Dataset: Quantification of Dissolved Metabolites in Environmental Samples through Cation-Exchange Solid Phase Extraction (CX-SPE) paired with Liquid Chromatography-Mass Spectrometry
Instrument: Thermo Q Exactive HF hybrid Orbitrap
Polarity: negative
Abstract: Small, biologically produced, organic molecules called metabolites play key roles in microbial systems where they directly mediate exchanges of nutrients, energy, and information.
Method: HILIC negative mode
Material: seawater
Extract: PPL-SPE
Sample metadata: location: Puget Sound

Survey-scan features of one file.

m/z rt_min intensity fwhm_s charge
87.019 0.08 3.2e5 5 -
71.013 0.08 2.9e5 4 -
154.062 0.08 2.9e5 4 -
112.998 0.08 2.8e5 4 -
73.028 0.08 2.6e5 4 -
185.083 0.08 2.3e5 6 -
116.034 0.08 2.2e5 6 -
164.082 0.08 2.2e5 4 -
129.030 0.08 2.1e5 6 -
128.034 0.08 2.1e5 4 -
112.003 0.08 2.0e5 4 -
84.044 0.08 1.8e5 5 -
126.019 0.08 1.6e5 4 -
129.018 0.08 1.6e5 4 -
165.041 0.08 1.5e5 5 -
169.051 0.08 1.4e5 4 -
124.040 0.08 1.2e5 5 -
140.034 0.08 9.7e4 6 -
229.073 0.08 8.6e4 5 -
126.055 0.08 8.3e4 6 -
109.999 0.08 7.3e4 4 -
148.015 0.08 7.2e4 4 -
126.904 0.08 6.1e4 4 -
78.918 0.09 2.6e5 6 -
156.066 0.13 8.7e4 32 -
61.001 0.14 2.9e5 6 -
99.055 0.14 2.0e5 8 -
127.050 0.14 1.7e5 12 -
248.054 0.14 1.6e5 8 -
115.003 0.14 1.6e5 19 -
61.027 0.14 1.0e5 47 -
101.023 0.14 9.2e4 15 -
146.024 0.14 8.5e4 67 -
150.030 0.14 8.4e4 15 -
82.960 0.14 8.1e4 19 -
169.833 0.14 8.0e4 6 -
128.009 0.14 7.2e4 10 -
61.115 0.16 2.5e5 5 -
122.967 0.16 2.1e5 75 -
211.280 0.16 1.6e5 10 -
212.874 0.16 1.5e5 10 -
283.629 0.16 9.4e4 28 -
146.097 0.16 4.6e4 16 -
116.024 0.17 3.5e5 9 -
67.029 0.17 3.4e5 16 -
108.056 0.17 3.3e5 13 -
96.056 0.17 3.3e5 20 -
121.040 0.17 3.1e5 10 -
123.066 0.17 3.0e5 4 -
134.071 0.17 2.9e5 11 -
135.067 0.17 2.6e5 23 -
162.078 0.17 2.5e5 12 -
160.062 0.17 2.5e5 4 -
113.035 0.17 2.3e5 16 -
135.055 0.17 2.2e5 7 -
111.019 0.17 2.0e5 18 -
125.035 0.17 1.9e5 17 -
158.046 0.17 1.8e5 7 -
119.024 0.17 1.7e5 9 -
204.089 0.17 1.7e5 7 -
216.089 0.17 1.7e5 10 -
94.029 0.17 1.7e5 13 -
98.035 0.17 1.6e5 7 -
151.062 0.17 1.4e5 13 -
155.035 0.17 1.4e5 15 -
148.062 0.17 1.4e5 17 -
119.035 0.17 1.3e5 5 -
137.046 0.17 1.2e5 7 -
164.046 0.17 1.2e5 12 -
164.082 0.17 1.2e5 8 -
178.062 0.17 1.1e5 11 -
84.044 0.17 1.1e5 18 -
148.112 0.17 1.1e5 19 -
188.057 0.17 1.1e5 11 -
138.030 0.17 1.0e5 11 -
193.073 0.17 1.0e5 9 -
191.057 0.17 1.0e5 12 -
120.019 0.17 1.0e5 14 -
95.060 0.17 1.0e5 11 -
123.019 0.17 9.8e4 13 -
146.046 0.17 9.5e4 8 -
140.046 0.17 9.2e4 13 -
203.093 0.17 9.0e4 16 -
93.045 0.17 8.8e4 8 -
93.019 0.17 8.5e4 13 -
142.040 0.17 8.5e4 20 -
137.071 0.17 8.4e4 9 -
238.128 0.17 8.1e4 46 -
241.085 0.17 7.6e4 9 -
140.071 0.17 7.6e4 11 -
229.084 0.17 7.1e4 15 -
132.019 0.17 6.8e4 10 -
158.035 0.17 6.3e4 22 -
153.030 0.17 5.1e4 10 -
181.072 0.17 4.3e4 9 -
207.088 0.17 4.3e4 17 -
92.049 0.19 2.0e5 28 -
114.019 0.19 1.8e5 26 -
205.073 0.21 7.2e4 9 -
135.035 0.21 6.6e4 12 -
157.011 0.21 5.3e4 39 -
202.073 0.22 2.5e5 9 -
185.083 0.22 1.9e5 12 -
200.094 0.22 1.9e5 11 -
119.060 0.22 1.9e5 10 -
210.078 0.22 1.8e5 10 -
160.051 0.22 1.8e5 12 -
89.013 0.22 1.7e5 25 -
225.089 0.22 1.7e5 11 -
174.078 0.22 1.6e5 12 -
188.093 0.22 1.5e5 6 -
174.067 0.22 1.3e5 10 -
191.093 0.22 1.3e5 12 -
239.105 0.22 1.1e5 7 -
211.074 0.22 1.1e5 5 -
167.053 0.22 1.0e5 11 -
237.089 0.22 1.0e5 11 -
224.093 0.22 1.0e5 11 -
156.056 0.22 9.6e4 19 -
228.089 0.22 9.5e4 10 -
176.082 0.22 9.4e4 9 -
242.105 0.22 9.3e4 6 -
169.052 0.22 9.2e4 12 -
112.984 0.22 9.2e4 32 -
158.072 0.22 9.0e4 19 -
230.105 0.22 8.8e4 11 -
185.045 0.22 8.6e4 12 -
199.062 0.22 8.4e4 5 -
215.093 0.22 7.7e4 6 -
197.083 0.22 7.3e4 16 -
151.050 0.22 6.9e4 9 -
218.105 0.22 5.9e4 9 -
176.046 0.22 5.9e4 10 -
182.047 0.22 5.8e4 6 -
176.094 0.22 5.6e4 18 -
240.089 0.22 5.6e4 18 -
131.043 0.22 5.5e4 18 -
139.062 0.22 5.4e4 12 -
257.116 0.22 5.1e4 8 -
217.084 0.22 4.9e4 8 -
157.086 0.22 4.9e4 20 -
112.003 0.22 4.5e4 5 -
61.017 0.24 1.2e5 5 -
211.912 0.24 1.1e5 12 -
63.999 0.24 6.3e4 5 -
91.980 0.24 4.5e4 9 -
72.008 0.26 2.5e5 45 -
61.017 0.26 2.4e5 9 -
101.060 0.26 1.7e5 64 -
63.961 0.26 4.7e4 12 -
212.017 0.29 1.5e5 18 -
339.200 0.29 1.3e5 112 -
215.009 0.29 7.9e4 71 -
228.932 0.29 6.6e4 28 -
61.036 0.29 5.9e4 26 -
272.019 0.31 1.7e5 82 -
381.203 0.31 1.3e5 78 -
215.082 0.31 5.1e4 8 -
96.976 0.32 3.3e5 11 -
188.939 0.32 1.2e5 39 -
158.126 0.32 5.1e4 76 -
250.145 0.32 4.5e4 7 -
80.011 0.34 1.9e5 79 -
145.983 0.34 4.9e4 25 -
96.969 0.34 4.5e4 71 -
198.022 0.34 4.2e4 7 -
61.004 0.36 7.1e4 27 -
138.066 0.37 2.6e5 12 -
189.089 0.37 6.4e4 9 -
146.054 0.37 5.8e4 10 -
93.028 0.37 4.7e4 15 -
126.066 0.37 4.6e4 10 -
223.073 0.40 4.0e4 10 -
147.055 0.40 4.0e4 9 -
114.935 0.42 3.3e5 41 -
337.331 0.42 9.4e4 125 -
473.283 0.42 8.7e4 47 -
241.217 0.42 4.9e4 61 -
100.039 0.44 2.0e5 64 -
117.091 0.44 1.2e5 47 -
312.011 0.44 9.0e4 47 -
162.959 0.44 7.9e4 41 -
255.100 0.44 7.6e4 9 -
205.073 0.44 6.2e4 7 -
117.055 0.44 4.9e4 43 -
176.046 0.44 4.8e4 15 -
227.249 0.45 5.8e4 8 -
265.157 0.45 4.8e4 67 -
127.075 0.45 4.0e4 41 -
76.003 0.48 4.8e4 4 -
61.017 0.50 2.5e5 11 -
226.010 0.50 5.7e4 82 -
167.053 0.52 1.1e5 15 -
139.006 0.53 3.4e5 26 -
100.960 0.53 4.6e4 72 -
212.134 0.55 6.3e4 6 -
281.249 0.55 5.5e4 33 -
140.985 0.55 4.1e4 9 -
227.239 0.56 5.9e4 6 -
167.053 0.60 9.6e4 8 -
172.142 0.60 4.1e4 8 -
148.952 0.61 2.1e5 83 -
123.066 0.61 1.7e5 6 -
104.024 0.61 1.1e5 6 -
149.082 0.61 7.3e4 17 -
176.057 0.61 6.4e4 11 -
178.073 0.61 6.0e4 17 -
211.073 0.61 5.5e4 16 -
112.051 0.61 5.1e4 13 -
153.066 0.61 4.8e4 7 -
108.044 0.61 4.0e4 6 -
285.271 0.63 4.3e4 59 -
172.051 0.63 4.0e4 6 -
197.083 0.65 5.0e4 11 -
252.100 0.65 4.0e4 13 -
339.905 0.68 4.8e4 73 -
172.070 0.68 4.3e4 13 -
61.036 0.71 5.3e4 5 -
198.954 0.71 4.3e4 14 -
116.959 0.71 4.3e4 44 -
214.081 0.74 2.7e5 11 -
61.998 0.74 6.8e4 10 -
91.039 0.74 4.7e4 49 -
235.121 0.76 1.3e5 121 -
184.108 0.76 6.1e4 82 -
113.060 0.76 4.9e4 13 -
228.205 0.76 4.0e4 63 -
212.018 0.77 7.1e4 15 -
119.034 0.77 6.9e4 11 -
227.216 0.79 4.9e4 5 -
139.006 0.82 3.3e5 27 -
61.017 0.82 2.5e5 7 -
421.169 0.82 4.2e4 9 -
138.066 0.87 2.8e5 11 -
108.056 0.87 2.5e5 10 -
67.029 0.87 2.5e5 8 -
134.071 0.87 2.4e5 4 -
108.019 0.87 2.3e5 10 -
149.046 0.87 2.1e5 8 -
121.040 0.87 2.1e5 10 -
123.067 0.87 1.8e5 8 -
137.035 0.87 1.5e5 54 -
152.046 0.87 1.3e5 8 -
160.062 0.87 1.3e5 5 -
79.029 0.87 1.1e5 11 -
104.024 0.87 1.1e5 9 -
94.040 0.87 1.0e5 9 -
119.024 0.87 9.5e4 14 -
137.046 0.87 8.8e4 5 -
178.061 0.87 8.5e4 5 -
154.061 0.87 5.4e4 29 -
125.071 0.87 5.4e4 16 -
112.051 0.87 5.3e4 9 -
269.249 0.87 5.0e4 31 -
199.062 0.87 4.8e4 13 -
147.056 0.87 4.7e4 24 -
134.046 0.87 4.4e4 34 -
124.059 0.87 4.0e4 12 -
284.268 0.89 3.2e5 484 -
90.009 0.89 2.6e5 8 -
93.008 0.89 2.5e5 7 -
175.062 0.89 2.4e5 8 -
162.067 0.89 2.2e5 8 -
69.008 0.89 2.2e5 9 -
198.078 0.89 2.0e5 10 -
116.024 0.89 1.9e5 8 -
172.062 0.89 1.7e5 8 -
202.073 0.89 1.5e5 8 -
190.073 0.89 1.5e5 8 -
135.055 0.89 1.5e5 8 -
161.083 0.89 1.4e5 10 -
76.987 0.89 1.4e5 6 -
161.046 0.89 1.3e5 10 -
119.060 0.89 1.3e5 10 -
146.035 0.89 1.2e5 8 -
89.013 0.89 1.2e5 11 -
216.089 0.89 1.2e5 8 -
160.051 0.89 1.1e5 10 -
204.089 0.89 1.1e5 14 -
107.037 0.89 1.1e5 10 -
200.094 0.89 1.1e5 12 -
133.040 0.89 1.0e5 13 -
164.082 0.89 8.0e4 8 -
135.030 0.89 7.7e4 12 -
174.067 0.89 7.3e4 6 -
237.089 0.89 7.2e4 10 -
149.083 0.89 6.4e4 13 -
146.054 0.89 5.7e4 24 -
94.004 0.89 5.1e4 10 -
179.057 0.89 4.8e4 12 -
121.059 0.89 4.5e4 15 -
203.057 0.89 4.2e4 17 -
137.071 0.89 4.0e4 16 -
183.067 0.90 1.1e5 7 -
156.056 0.90 1.0e5 8 -
228.089 0.90 7.8e4 7 -
117.045 0.90 7.0e4 10 -
201.089 0.90 6.7e4 12 -
230.105 0.90 5.7e4 18 -
205.073 0.90 5.0e4 9 -
122.024 0.90 4.2e4 34 -
167.053 0.92 1.2e5 15 -
95.975 0.92 1.0e5 75 -
200.057 0.92 5.3e4 10 -
162.078 0.93 2.0e5 8 -
210.078 0.93 1.2e5 10 -
148.062 0.93 1.1e5 8 -
187.073 0.93 6.5e4 10 -
211.074 0.93 6.4e4 7 -
241.085 0.93 5.7e4 9 -
119.048 0.93 4.6e4 31 -
61.036 0.96 4.9e4 12 -
232.924 0.96 4.1e4 32 -
167.053 0.98 9.7e4 4 -
152.071 0.98 5.5e4 58 -
218.105 0.98 4.8e4 11 -
255.100 0.98 4.2e4 11 -
136.942 1.03 4.5e4 23 -
248.080 1.04 4.8e4 23 -
235.953 1.04 4.6e4 21 -
269.249 1.04 4.0e4 8 -
227.202 1.06 2.6e5 127 -
355.098 1.06 1.4e5 83 -
239.140 1.06 1.2e5 126 -
102.055 1.06 1.2e5 61 -
212.018 1.07 7.1e4 17 -
167.836 1.07 4.9e4 34 -
328.156 1.07 4.4e4 61 -
114.935 1.09 3.5e5 11 -
377.143 1.09 3.2e5 123 -
208.934 1.09 1.1e5 24 -
337.906 1.09 9.0e4 50 -
173.957 1.09 4.7e4 52 -
214.081 1.10 2.2e5 7 -
124.051 1.12 2.9e5 17 -
134.071 1.12 1.8e5 4 -
174.067 1.12 7.2e4 3 -
201.089 1.12 5.2e4 19 -
115.050 1.12 5.1e4 10 -
255.100 1.12 4.8e4 20 -
159.030 1.12 4.3e4 23 -
61.115 1.14 2.0e5 11 -
212.236 1.14 5.4e4 31 -
260.129 1.14 5.3e4 62 -
114.935 1.15 3.2e5 6 -
224.013 1.17 1.3e5 84 -
170.101 1.18 5.5e4 47 -
210.932 1.18 5.5e4 37 -
172.957 1.22 3.1e5 87 -
136.990 1.22 5.1e4 60 -
420.170 1.22 4.6e4 59 -
117.091 1.26 7.4e4 32 -
140.046 1.26 5.3e4 15 -
197.083 1.26 5.1e4 32 -
205.073 1.26 4.9e4 12 -
176.046 1.26 4.1e4 12 -
154.947 1.28 1.3e5 80 -
167.053 1.28 1.2e5 18 -
132.867 1.28 8.3e4 56 -
164.082 1.28 7.8e4 16 -
61.036 1.28 5.4e4 25 -
61.998 1.29 7.6e4 31 -
326.188 1.29 5.1e4 72 -
297.153 1.31 1.7e5 11 -
131.061 1.31 4.9e4 8 -
158.035 1.31 4.2e4 17 -
146.046 1.31 4.2e4 11 -
176.094 1.31 4.1e4 7 -
122.035 1.32 2.9e5 22 -
107.024 1.32 2.4e5 12 -
111.055 1.32 2.3e5 13 -
160.062 1.32 9.1e4 9 -
104.024 1.32 8.7e4 4 -
94.040 1.32 6.4e4 9 -
134.864 1.32 5.7e4 15 -
151.051 1.32 4.4e4 12 -
124.051 1.34 3.2e5 23 -
138.066 1.34 2.2e5 14 -
108.019 1.34 1.6e5 5 -
125.035 1.34 1.3e5 9 -
94.029 1.34 9.8e4 22 -
84.019 1.34 8.3e4 9 -
79.029 1.34 8.2e4 12 -
152.046 1.34 8.1e4 21 -
150.030 1.34 6.9e4 12 -
178.062 1.34 4.5e4 10 -
137.054 1.34 4.1e4 7 -
167.053 1.36 1.0e5 7 -
228.070 1.36 5.7e4 15 -
298.157 1.36 5.7e4 12 -
147.019 1.36 5.3e4 77 -
123.019 1.36 4.6e4 22 -
312.172 1.37 6.6e4 28 -
165.040 1.37 6.3e4 11 -
242.105 1.37 6.1e4 6 -
147.030 1.37 6.1e4 17 -
227.188 1.37 4.9e4 9 -
176.057 1.37 4.5e4 10 -
76.003 1.37 4.5e4 8 -
187.073 1.37 4.4e4 18 -
